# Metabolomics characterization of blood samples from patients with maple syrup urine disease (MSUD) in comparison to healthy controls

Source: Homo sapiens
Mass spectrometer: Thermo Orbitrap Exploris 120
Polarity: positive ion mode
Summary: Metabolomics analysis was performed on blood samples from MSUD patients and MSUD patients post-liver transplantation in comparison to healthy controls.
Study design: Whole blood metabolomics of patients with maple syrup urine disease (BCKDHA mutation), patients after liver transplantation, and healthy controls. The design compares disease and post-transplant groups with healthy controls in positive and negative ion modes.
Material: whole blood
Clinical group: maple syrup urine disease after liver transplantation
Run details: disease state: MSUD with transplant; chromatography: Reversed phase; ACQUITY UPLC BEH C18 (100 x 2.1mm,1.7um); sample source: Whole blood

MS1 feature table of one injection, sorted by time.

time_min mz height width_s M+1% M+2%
0.89 182.5278 3.1e5 2 - -
0.89 254.5890 3.1e5 1 - -
0.89 346.0377 2.6e5 3 - -
0.89 412.1385 2.5e5 2 - -
0.89 201.0870 2.4e5 2 - -
0.89 68.3531 2.3e5 2 - -
0.89 131.9037 1.8e5 20 - -
0.89 232.5979 1.3e5 2 - -
0.89 482.0482 1.3e5 3 - -
0.89 172.0968 1.1e5 2 - -
0.89 653.1215 1.1e5 1 - -
0.89 157.0132 9.9e4 2 - -
0.89 215.1390 5.8e5 4 - -
0.89 653.0935 4.2e5 2 26 -
0.89 346.0469 3.9e5 2 - -
0.89 276.1189 1.8e5 2 - -
0.89 173.5226 1.4e5 2 - -
0.89 180.0998 1.3e5 2 - -
0.89 404.1751 1.2e5 2 - -
0.89 202.5912 1.1e5 2 - -
0.89 428.2867 1.0e5 3 - -
0.89 383.1672 1.0e5 1 - -
0.89 509.1545 9.7e4 1 - -
0.89 330.0729 1.2e6 4 9 -
0.89 189.1233 5.6e5 2 10 -
0.89 210.0608 3.3e5 2 - -
0.89 255.0808 2.6e5 2 - -
0.89 295.0659 2.5e5 3 - -
0.89 232.1292 2.4e5 2 - -
0.89 129.0184 1.7e5 2 - -
0.89 147.0288 1.7e5 1 - -
0.89 352.1170 1.5e5 3 - -
0.89 258.1392 1.5e5 2 - -
0.90 166.0532 4.8e5 5 - -
0.90 70.0124 3.1e5 2 - -
0.90 215.0162 2.9e5 2 - -
0.90 187.1077 2.4e5 4 - -
0.90 175.0237 1.2e5 2 - -
0.90 359.1561 1.2e5 2 - -
0.90 242.9824 1.1e5 1 - -
0.90 248.0318 8.9e5 2 8 -
0.90 175.1077 8.4e5 2 - -
0.90 98.9844 2.9e5 6 - -
0.90 293.0866 1.9e5 2 - -
0.90 230.1519 1.9e5 2 - -
0.90 383.1384 1.8e5 2 - -
0.90 246.1448 1.7e5 4 - -
0.90 96.0446 1.6e5 2 - -
0.90 148.0605 1.2e5 3 - -
0.90 208.0638 1.1e5 2 - -
0.90 266.0426 1.0e5 2 - -
0.91 218.1135 4.3e5 2 - -
0.91 378.0966 3.1e5 2 17 -
0.91 366.0966 3.1e5 3 - -
0.91 291.0823 2.6e5 2 - -
0.91 194.6314 2.2e5 2 - -
0.91 139.0502 2.1e5 2 - -
0.91 153.0407 1.9e5 2 - -
0.91 311.1457 1.3e5 2 - -
0.91 208.6106 5.4e5 4 - -
0.91 136.0618 1.3e5 3 - -
0.91 134.0449 1.2e5 3 - -
0.91 302.1530 1.2e5 3 - -
0.91 300.1209 1.0e5 2 - -
0.92 84.0809 9.3e5 18 - -
0.92 182.1036 4.5e5 3 - -
0.92 556.1380 2.6e5 2 30 -
0.92 279.5704 2.0e5 2 - -
0.92 137.0508 1.3e5 3 - -
0.92 293.0873 2.0e5 4 - -
0.92 238.0710 2.0e5 3 - -
0.92 217.1183 1.8e5 4 - -
0.92 256.0818 1.7e5 4 - -
0.92 129.0524 1.6e5 3 - -
0.92 107.0705 1.2e5 3 - -
0.92 227.1027 1.0e5 3 - -
0.93 124.0970 1.0e5 2 - -
0.93 470.1440 4.9e5 3 17 -
0.93 216.0503 2.0e5 3 - -
0.93 194.1176 1.3e5 11 - -
0.93 242.1519 1.1e5 5 - -
0.93 79.0179 1.4e6 5 - -
0.93 293.1088 1.9e5 9 - -
0.93 425.2146 1.3e5 6 - -
0.94 259.0925 7.5e5 2 - -
0.94 84.0445 4.0e5 3 - -
0.94 314.0846 3.4e5 3 - -
0.94 475.0521 2.6e5 3 - -
0.94 152.0318 2.3e5 2 - -
0.94 232.0128 1.8e5 3 - -
0.94 379.1282 1.6e5 3 - -
0.94 315.0678 1.1e5 8 - -
0.94 229.9747 1.0e5 3 - -
0.94 330.0587 9.5e4 4 - -
0.94 134.5340 2.2e5 3 - -
0.94 143.5392 1.5e5 2 - -
0.94 114.0551 1.4e5 4 - -
0.94 362.9853 1.4e5 5 - -
0.95 99.5313 7.8e5 19 - -
0.95 246.9773 1.7e5 3 - -
0.95 306.7474 1.1e5 2 - -
0.95 322.9927 5.8e5 20 8 -
0.95 258.1196 1.1e5 2 - -
0.96 344.0911 1.4e6 3 13 5
0.96 351.0588 2.9e5 4 14 -
0.96 162.0761 2.4e5 3 - -
0.96 148.0969 1.2e5 3 - -
0.96 184.0604 1.4e6 3 9 -
0.96 293.0892 1.8e5 4 - -
0.96 132.0656 9.7e4 5 - -
0.97 193.0680 1.2e6 3 18 -
0.97 385.1289 4.7e5 3 16 -
0.97 381.9861 2.1e5 6 - -
0.97 73.0284 1.8e5 3 - -
0.97 166.0498 1.6e5 3 - -
0.97 102.0341 1.5e5 8 - -
0.97 172.9563 1.0e5 8 - -
0.97 176.9719 4.9e5 4 - -
0.97 170.0653 4.5e5 3 18 -
0.97 297.1081 1.5e5 3 - -
0.98 100.5101 6.0e5 15 - -
0.98 262.1379 9.8e4 2 - -
0.98 98.5122 9.9e5 6 - -
0.98 424.1021 6.0e5 5 14 -
0.98 175.0313 2.3e5 9 - -
0.98 174.9567 1.2e5 9 - -
0.99 74.0964 1.4e6 10 - -
0.99 224.0765 2.7e5 2 - -
0.99 219.1339 2.4e5 2 - -
0.99 245.0769 1.6e5 2 - -
0.99 367.9913 1.5e5 7 - -
0.99 166.0261 1.1e5 6 - -
0.99 181.0530 1.1e5 3 - -
0.99 113.0348 2.8e5 2 - -
0.99 166.0724 1.8e5 3 - -
0.99 90.5071 1.5e5 9 - -
0.99 229.0319 1.1e5 2 - -
1.00 70.0125 5.4e5 9 - -
1.00 81.5206 5.1e5 5 - -
1.00 111.0204 3.4e5 14 - -
1.00 306.0756 1.6e5 3 - -
1.01 98.5122 1.0e6 5 - -
1.01 213.1234 6.1e5 7 18 -
1.01 236.9302 5.7e5 38 - -
1.01 89.5068 2.2e5 15 - -
1.01 118.1228 2.0e5 2 - -
1.01 293.0894 1.4e5 4 - -
1.02 100.0141 1.1e5 8 - -
1.02 473.1767 1.0e5 3 - -
1.02 82.5371 8.5e5 16 - -
1.02 204.0631 2.9e5 2 - -
1.02 527.0836 2.8e5 2 30 -
1.02 522.0773 1.8e5 2 - -
1.02 266.0337 1.4e5 2 - -
1.02 123.0442 1.2e6 3 7 -
1.02 363.1551 3.7e5 2 - -
1.02 530.1286 3.0e5 3 24 -
1.02 143.9968 2.8e5 40 - -
1.02 183.0784 2.5e5 3 - -
1.03 68.1292 1.1e6 1 - -
1.03 119.0493 6.3e5 3 - -
1.04 651.1063 3.3e5 5 - -
1.04 68.2406 3.2e5 1 - -
1.04 448.2905 3.1e5 15 - -
1.04 187.6236 3.1e5 2 - -
1.04 669.0793 2.3e5 5 57 -
1.04 365.8834 1.5e5 8 - -
1.04 98.0137 1.4e5 6 - -
1.04 110.0202 9.7e4 4 - -
1.04 100.0114 3.9e5 9 - -
1.04 919.7371 3.7e5 4 - -
1.04 171.1492 2.2e5 47 - -
1.04 264.1448 1.3e5 6 - -
1.04 547.0540 1.3e5 4 - -
1.04 309.0884 1.3e5 2 - -
1.04 73.5318 1.1e5 5 - -
1.05 275.5674 7.5e5 4 - -
1.05 309.0785 5.0e5 4 29 -
1.05 307.5681 3.3e5 3 51 -
1.05 374.2398 2.9e5 4 - -
1.05 584.3071 2.6e5 3 - -
1.05 352.0807 2.3e5 5 - -
1.05 195.9935 1.7e5 2 - -
1.05 177.0323 1.3e5 2 - -
1.05 946.1926 1.0e5 2 - -
1.05 307.5717 8.0e5 3 37 -
1.05 205.1183 6.8e5 3 17 -
1.05 639.6153 5.9e5 3 67 -
1.05 125.9864 5.4e5 28 - -
1.05 336.0405 4.7e5 5 29 -
1.05 185.9833 3.3e5 35 - -
1.05 958.1616 3.1e5 5 - -
1.05 84.0439 2.8e5 3 - -
1.05 327.0542 2.5e5 6 39 -
1.05 167.0128 2.2e5 7 - -
1.05 108.5177 2.0e5 13 - -
1.05 587.0372 1.9e5 6 - -
1.05 113.9639 1.8e5 21 - -
1.05 538.1277 1.8e5 5 - -
1.05 625.1392 1.7e5 4 - -
1.05 299.0719 1.7e5 4 - -
1.05 83.0376 1.5e5 4 - -
1.05 84.9598 1.5e5 2 - -
1.05 179.0487 1.4e5 3 - -
1.05 77.0207 1.4e5 2 - -
1.05 337.0394 1.4e5 4 - -
1.06 76.7712 1.1e6 4 - -
1.06 919.2356 5.4e5 3 59 -
1.06 632.1329 5.2e5 3 - -
1.06 635.1421 5.1e5 7 - -
1.06 339.0558 4.5e5 4 - -
1.06 319.0621 4.5e5 5 34 -
1.06 335.5424 3.7e5 5 37 -
1.06 269.5672 3.1e5 4 - -
1.06 76.8963 3.0e5 4 - -
1.06 242.5619 3.0e5 4 - -
1.06 303.0313 2.1e5 3 - -
1.06 68.3509 1.9e5 3 - -
1.06 503.1510 1.9e5 4 - -
1.06 501.9800 1.8e5 3 - -
1.06 920.7361 1.8e5 3 - -
1.06 361.2223 1.5e5 9 - -
1.06 153.2908 1.3e5 3 - -
1.06 115.9643 1.1e5 9 - -
1.06 167.9985 9.7e4 5 - -
1.06 479.5843 1.1e6 5 - -
1.06 334.0430 6.3e5 8 - -
1.06 333.5390 6.1e5 4 - -
1.06 311.5436 5.7e5 6 39 -
1.06 68.2407 4.9e5 3 - -
1.06 177.0870 2.5e5 5 - -
1.06 76.7704 2.2e5 4 - -
1.06 71.0291 1.7e5 8 - -
1.06 245.0590 1.5e5 4 - -
1.06 506.0398 1.4e5 1 - -
1.06 332.0426 1.3e5 6 - -
1.06 500.0803 1.3e5 5 - -
1.06 409.0845 1.1e5 3 - -
1.06 358.0469 1.1e5 2 - -
1.06 529.9931 1.1e5 4 - -
1.06 145.9544 1.1e5 2 - -
1.06 641.1171 1.1e5 3 - -
1.06 195.0877 9.9e4 4 - -
1.07 322.0770 1.2e6 4 14 -
1.07 298.5699 6.8e5 5 - -
1.07 666.0713 4.0e5 3 56 -
1.07 355.0740 2.6e5 4 - -
1.07 466.5189 2.3e5 3 - -
1.07 276.0688 2.2e5 3 - -
1.07 298.0780 2.0e5 4 - -
1.07 112.0182 1.6e5 11 - -
1.07 177.0331 1.4e5 2 - -
1.07 671.0759 1.2e5 2 - -
1.07 110.0089 1.1e5 3 - -
1.07 361.0026 1.1e5 4 - -
1.07 318.0675 4.6e5 5 32 -
1.07 632.6343 2.7e5 3 75 -
1.07 711.1274 1.6e5 6 - -
1.07 498.5579 1.3e5 5 - -
1.07 316.0832 1.3e6 23 - -
1.07 331.0538 9.1e5 16 16 -
1.07 326.5583 4.7e5 5 - -
1.07 191.0485 2.4e5 3 - -
1.07 151.0353 2.3e5 16 - -
1.08 130.0499 9.8e5 5 - -
1.08 335.0431 8.1e5 6 - -
1.08 364.1172 4.1e5 9 - -
1.08 640.6158 1.9e5 3 - -
1.08 334.5440 1.8e5 4 - -
1.08 256.2636 1.6e5 1 - -
1.08 186.9562 8.6e5 19 - -
1.08 182.9851 3.7e5 39 - -
1.08 331.5414 3.6e5 6 - -
1.08 480.0857 3.2e5 8 42 -
1.08 172.9773 2.7e5 39 - -
1.08 249.0540 2.2e5 4 - -
1.08 351.5274 1.5e5 5 - -
1.08 478.5868 1.1e5 2 - -
1.08 77.0207 9.6e4 2 - -
1.09 362.0997 1.9e5 2 - -
1.09 307.6007 1.7e5 5 - -
1.09 204.0889 1.2e5 12 - -
1.09 636.1451 1.2e5 5 - -
1.09 652.1089 1.0e5 1 - -
1.09 110.5417 9.9e4 3 - -
1.09 248.1493 1.4e6 4 12 -
1.09 307.5960 4.5e5 3 - -
1.09 226.0839 3.2e5 3 - -
1.09 959.1647 1.0e5 5 - -
1.09 126.9721 9.6e4 19 - -
1.10 269.1609 4.3e5 5 - -
1.10 91.0276 2.5e5 6 - -
1.10 317.0844 2.2e5 5 - -
1.10 154.9669 1.2e5 17 - -
1.11 181.0260 5.0e5 4 - -
1.11 198.0526 1.4e5 3 - -
1.11 253.4353 1.1e5 1 - -
1.11 98.9844 9.7e4 10 - -
1.11 83.5359 1.7e5 2 - -
1.11 81.5206 4.2e5 4 - -
1.11 260.1606 1.9e5 3 - -
1.11 199.9881 1.5e5 16 - -
1.12 221.0921 2.9e5 4 19 -
1.12 247.1288 2.2e5 3 - -
1.12 88.0232 5.7e5 40 - -
1.12 158.0029 2.4e5 18 - -
1.12 232.1292 2.0e5 3 - -
1.13 169.0972 2.1e5 3 - -
1.13 293.0871 1.6e5 5 - -
1.13 506.0401 1.2e5 3 - -
1.14 70.0125 6.3e5 11 - -
1.14 148.9771 2.8e5 35 - -
1.14 130.9666 2.5e5 11 - -
1.14 171.9930 1.5e5 13 - -
1.14 71.0290 1.4e5 2 - -
1.14 293.1089 1.3e5 9 - -
1.14 189.1234 1.2e5 2 - -
1.14 98.5122 6.1e5 5 - -
1.15 359.1068 4.6e5 4 45 -
1.15 184.9855 8.4e5 17 - -
1.15 307.5959 1.7e5 2 - -
1.16 233.1132 2.3e5 3 - -
1.16 150.0142 1.3e5 20 - -
1.16 314.0909 1.0e5 6 - -
1.16 312.1208 1.7e5 5 - -
1.17 233.1496 1.1e5 3 - -
1.17 73.0648 1.1e5 10 - -
1.17 130.0501 1.9e5 6 - -
1.17 344.1469 1.2e5 2 - -
1.17 307.1046 1.0e5 5 - -
1.18 246.1448 1.1e5 3 - -
1.19 380.1123 2.2e5 4 - -
1.19 171.1128 2.3e5 4 - -
1.19 307.0648 1.7e5 2 - -
1.19 205.0641 1.6e5 3 - -
1.20 142.9912 1.0e5 28 - -
1.20 90.0551 1.7e5 6 - -
1.20 79.0178 1.4e6 1 - -
1.20 69.0698 6.5e5 5 - -
1.20 477.1042 4.6e5 5 - -
1.20 534.3276 4.5e5 10 - -
1.20 372.5449 1.0e5 2 - -
1.21 474.3062 1.2e5 4 - -
1.21 87.0936 1.2e5 4 - -
1.21 249.0295 1.1e5 5 - -
1.21 234.0271 1.0e5 3 - -
1.21 480.1491 3.1e5 5 - -
1.21 73.0648 1.1e5 4 - -
1.21 262.1286 1.0e5 5 - -
1.22 166.0260 1.6e5 4 - -
1.22 155.0815 1.2e5 4 - -
1.22 263.1966 1.0e5 5 - -
1.22 472.0981 2.7e5 6 21 -
1.22 154.0839 2.3e5 5 - -
1.22 398.0613 2.0e5 4 - -
1.23 307.0711 2.7e5 2 - -
1.23 216.0543 1.9e5 3 - -
1.23 608.1991 9.7e4 3 - -
1.23 478.1076 9.6e4 5 - -
1.24 204.1230 2.2e5 4 - -
1.24 307.0678 1.5e5 2 - -
1.25 184.9855 9.9e5 7 - -
1.25 223.5229 1.2e5 3 - -
1.25 307.0735 1.8e5 2 - -
1.25 392.0823 9.6e4 2 - -
1.26 293.0871 9.5e4 5 - -
1.26 81.5206 3.5e5 8 - -
1.26 307.0720 2.6e5 5 - -
1.26 175.1077 2.2e5 3 - -
1.26 383.0769 1.3e5 5 35 -
1.27 102.0341 1.1e5 4 - -
1.27 219.1339 2.6e5 4 16 -
1.28 170.0964 1.5e5 24 - -
1.28 132.0873 1.0e5 1 - -
1.29 70.0125 5.7e5 4 - -
1.29 344.1016 1.2e5 2 - -
1.29 247.1289 2.2e5 4 - -
1.30 322.1067 1.4e5 4 - -
1.30 184.9855 9.7e5 3 - -
1.30 237.0870 9.8e4 5 - -
1.31 74.0964 9.2e5 8 - -
1.31 176.0375 3.2e5 2 - -
1.32 307.0740 1.4e5 1 - -
1.32 184.9855 9.8e5 4 - -
1.34 284.0894 1.4e5 6 - -
1.34 176.0376 7.5e5 5 - -
1.34 474.3063 1.1e5 7 - -
1.35 123.0554 5.6e5 12 - -
1.35 398.0612 2.5e5 5 - -
1.35 84.9598 1.4e5 4 - -
1.35 535.3309 1.2e5 6 - -
1.35 480.1491 3.2e5 7 - -
1.36 232.0267 1.3e5 6 - -
1.36 273.0299 1.1e5 3 - -
1.36 477.1042 6.6e5 8 20 -
1.36 154.0839 3.7e5 5 - -
1.36 472.0980 3.3e5 5 - -
1.36 608.1990 2.1e5 4 - -
1.36 249.0294 1.9e5 7 - -
1.36 311.1238 1.7e5 4 - -
